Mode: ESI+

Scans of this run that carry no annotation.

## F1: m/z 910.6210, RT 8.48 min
910.620 : 100, 908.644 : 8, 908.147 : 5
907.673 : 8, 907.137 : 1, 900.134 : 1
389.250 : 1, 233.174 : 2, 175.134 : 3
157.119 : 2, 117.089 : 2, 115.075 : 1
101.096 : 3, 99.080 : 1

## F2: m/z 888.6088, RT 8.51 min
888.607 : 100, 886.632 : 6, 886.131 : 5
885.609 : 2, 291.214 : 2, 244.166 : 1
233.175 : 4, 204.155 : 1, 175.133 : 3
157.123 : 2, 117.092 : 4, 115.073 : 1
101.096 : 2, 99.079 : 1

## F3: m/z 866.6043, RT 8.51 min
866.594 : 100, 864.620 : 6, 864.120 : 5
863.642 : 7, 505.335 : 3, 291.216 : 3
262.194 : 4, 233.175 : 6, 175.132 : 8
161.115 : 3, 157.119 : 3, 117.091 : 5
115.074 : 3, 108.086 : 4

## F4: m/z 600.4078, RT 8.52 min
600.403 : 100, 598.409 : 3, 505.336 : 4
233.174 : 8, 215.150 : 5, 175.132 : 8
166.126 : 5, 157.123 : 4, 137.108 : 5
117.090 : 10, 115.074 : 8, 108.086 : 9
99.082 : 3, 81.031 : 5

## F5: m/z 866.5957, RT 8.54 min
866.595 : 100, 864.618 : 7, 864.113 : 6
863.639 : 3, 349.255 : 2, 291.215 : 3
233.175 : 5, 175.132 : 4, 157.121 : 2
137.106 : 2, 117.090 : 4, 108.085 : 2
101.096 : 2, 99.079 : 2

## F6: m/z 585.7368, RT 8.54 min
563.384 : 21, 447.292 : 22, 233.173 : 23
215.145 : 27, 186.123 : 35, 175.134 : 57
166.127 : 30, 157.118 : 28, 137.106 : 35
117.090 : 67, 115.074 : 43, 108.085 : 100
99.080 : 29, 81.033 : 49

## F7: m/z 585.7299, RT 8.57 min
585.726 : 100, 563.385 : 4, 447.290 : 5
389.252 : 7, 273.185 : 3, 244.163 : 4
233.176 : 4, 215.151 : 3, 186.123 : 5
175.136 : 8, 137.108 : 6, 117.092 : 8
108.086 : 9, 87.041 : 3

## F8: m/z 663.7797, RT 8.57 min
663.776 : 100, 661.472 : 4, 660.496 : 5
505.323 : 3, 273.198 : 3, 233.174 : 4
215.150 : 3, 176.138 : 3, 175.132 : 6
157.123 : 3, 117.089 : 10, 115.076 : 3
108.083 : 5, 87.045 : 6

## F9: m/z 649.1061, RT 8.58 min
649.101 : 100, 647.444 : 5, 646.492 : 4
621.418 : 4, 505.338 : 6, 233.176 : 5
175.131 : 7, 166.129 : 4, 117.090 : 12
115.078 : 8, 108.084 : 8, 101.098 : 7
99.081 : 8, 87.045 : 4

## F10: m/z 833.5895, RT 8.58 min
737.501 : 62, 679.456 : 62, 621.415 : 92
563.376 : 100, 505.337 : 68, 447.291 : 53
389.255 : 70, 302.209 : 59, 273.187 : 93
244.167 : 91, 215.143 : 96, 186.123 : 81
175.133 : 80, 117.090 : 82

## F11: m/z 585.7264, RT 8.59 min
585.725 : 100, 389.247 : 4, 273.182 : 2
233.175 : 3, 215.142 : 3, 186.123 : 4
175.133 : 6, 157.120 : 3, 137.106 : 2
117.090 : 10, 108.086 : 9, 99.078 : 4
87.042 : 3, 81.032 : 3

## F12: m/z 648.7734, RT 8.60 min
648.766 : 100, 645.476 : 5, 233.176 : 7
195.150 : 3, 186.126 : 3, 175.133 : 7
157.122 : 5, 117.090 : 10, 115.074 : 4
108.083 : 7, 101.097 : 4, 99.081 : 6
89.060 : 5, 87.045 : 4

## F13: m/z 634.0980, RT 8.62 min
634.091 : 100, 621.421 : 6, 563.378 : 4
505.337 : 6, 449.271 : 4, 447.291 : 4
233.176 : 7, 215.145 : 5, 175.130 : 7
166.128 : 8, 137.106 : 6, 117.090 : 9
108.085 : 10, 99.079 : 7

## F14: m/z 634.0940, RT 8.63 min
634.089 : 100, 447.291 : 3, 233.176 : 4
215.150 : 5, 195.150 : 3, 186.122 : 4
175.133 : 4, 166.127 : 3, 157.123 : 4
137.105 : 10, 117.092 : 13, 108.086 : 10
99.080 : 5, 81.031 : 3

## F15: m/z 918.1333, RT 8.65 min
918.131 : 100, 916.616 : 12, 916.151 : 3
915.649 : 4, 915.158 : 4, 914.560 : 2
845.573 : 2, 845.080 : 4, 844.579 : 4
563.381 : 2, 233.172 : 5, 175.133 : 3
117.090 : 2, 99.080 : 3

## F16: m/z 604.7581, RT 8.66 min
601.462 : 36, 563.380 : 46, 477.303 : 30
233.175 : 37, 195.806 : 29, 186.122 : 32
175.133 : 73, 166.127 : 69, 137.107 : 52
117.090 : 100, 115.073 : 33, 108.085 : 79
99.083 : 41, 81.031 : 69

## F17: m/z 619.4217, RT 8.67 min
619.416 : 100, 616.485 : 9, 558.019 : 9
540.006 : 28, 477.989 : 10, 475.994 : 7
393.972 : 8, 331.953 : 6, 287.947 : 6
245.936 : 8, 175.133 : 9, 137.106 : 6
117.090 : 15, 108.086 : 14

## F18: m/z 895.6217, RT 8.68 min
895.615 : 100, 893.636 : 7, 893.137 : 6
291.216 : 4, 233.173 : 7, 204.153 : 4
175.131 : 7, 157.124 : 3, 137.106 : 3
117.091 : 6, 115.073 : 3, 101.097 : 2
99.081 : 3, 87.045 : 2

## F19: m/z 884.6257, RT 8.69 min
882.635 : 31, 882.099 : 28, 881.625 : 87
881.090 : 100, 880.588 : 75, 621.418 : 30
563.377 : 43, 389.252 : 24, 302.209 : 31
273.186 : 41, 244.161 : 30, 215.148 : 24
175.133 : 40, 117.090 : 35

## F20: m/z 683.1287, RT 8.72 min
683.125 : 100, 681.461 : 7, 653.441 : 4
505.334 : 4, 233.172 : 6, 186.125 : 4
177.114 : 4, 175.132 : 11, 157.120 : 4
117.089 : 6, 108.087 : 10, 101.097 : 4
99.079 : 4, 87.043 : 7

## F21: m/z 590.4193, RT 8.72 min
587.548 : 51, 563.375 : 30, 505.329 : 32
447.293 : 40, 233.177 : 30, 186.126 : 33
175.132 : 62, 166.128 : 38, 159.121 : 39
157.104 : 33, 137.105 : 57, 117.091 : 83
108.085 : 100, 99.079 : 49

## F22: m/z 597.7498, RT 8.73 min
489.322 : 27, 431.279 : 37, 407.366 : 27
402.258 : 39, 389.252 : 34, 243.158 : 40
233.174 : 51, 175.133 : 60, 137.106 : 40
117.090 : 100, 115.075 : 41, 108.085 : 52
99.081 : 45, 81.031 : 25

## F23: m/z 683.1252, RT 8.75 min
683.125 : 100, 681.480 : 4, 681.139 : 4
389.256 : 3, 233.175 : 5, 215.151 : 3
186.125 : 4, 175.134 : 5, 166.126 : 4
137.105 : 4, 117.090 : 6, 115.075 : 5
108.084 : 5, 99.081 : 6

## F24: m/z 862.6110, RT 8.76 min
737.503 : 66, 679.463 : 47, 621.418 : 65
563.378 : 60, 505.335 : 49, 447.290 : 54
331.226 : 49, 302.206 : 60, 273.186 : 100
244.165 : 95, 215.145 : 64, 186.123 : 45
175.132 : 58, 117.091 : 59

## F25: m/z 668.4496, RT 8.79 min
668.449 : 100, 505.332 : 4, 447.296 : 3
233.174 : 5, 215.152 : 3, 186.126 : 3
175.132 : 6, 166.125 : 3, 157.121 : 4
117.091 : 5, 108.086 : 3, 99.081 : 3
87.045 : 3, 81.031 : 3

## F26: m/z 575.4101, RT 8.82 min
505.335 : 38, 447.299 : 37, 389.251 : 50
233.176 : 59, 215.145 : 43, 195.804 : 38
186.121 : 47, 175.134 : 64, 166.128 : 42
137.105 : 42, 117.090 : 100, 108.085 : 97
99.080 : 37, 87.042 : 58

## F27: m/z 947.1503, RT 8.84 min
947.150 : 100, 945.643 : 10, 945.170 : 3
944.665 : 9, 943.669 : 2, 874.102 : 3
873.600 : 4, 233.174 : 3, 175.131 : 3
157.123 : 2, 117.091 : 5, 115.074 : 2
101.095 : 2, 87.045 : 2

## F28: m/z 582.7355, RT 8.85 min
563.376 : 50, 447.290 : 97, 438.789 : 53
438.282 : 48, 409.266 : 71, 389.253 : 71
380.246 : 48, 248.163 : 54, 247.827 : 100
233.172 : 52, 228.821 : 57, 186.124 : 68
117.089 : 57, 81.032 : 72

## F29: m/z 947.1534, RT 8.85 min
947.150 : 100, 945.641 : 10, 945.172 : 2
944.675 : 4, 944.171 : 5, 874.105 : 3
873.612 : 3, 349.257 : 2, 291.216 : 1
233.176 : 3, 175.131 : 2, 117.090 : 1
101.097 : 1, 99.080 : 2

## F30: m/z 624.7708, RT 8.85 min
623.033 : 16, 622.029 : 100, 558.016 : 3
540.006 : 7, 477.989 : 2, 475.993 : 3
455.985 : 2, 393.970 : 4, 331.951 : 2
289.942 : 2, 287.945 : 2, 117.091 : 2
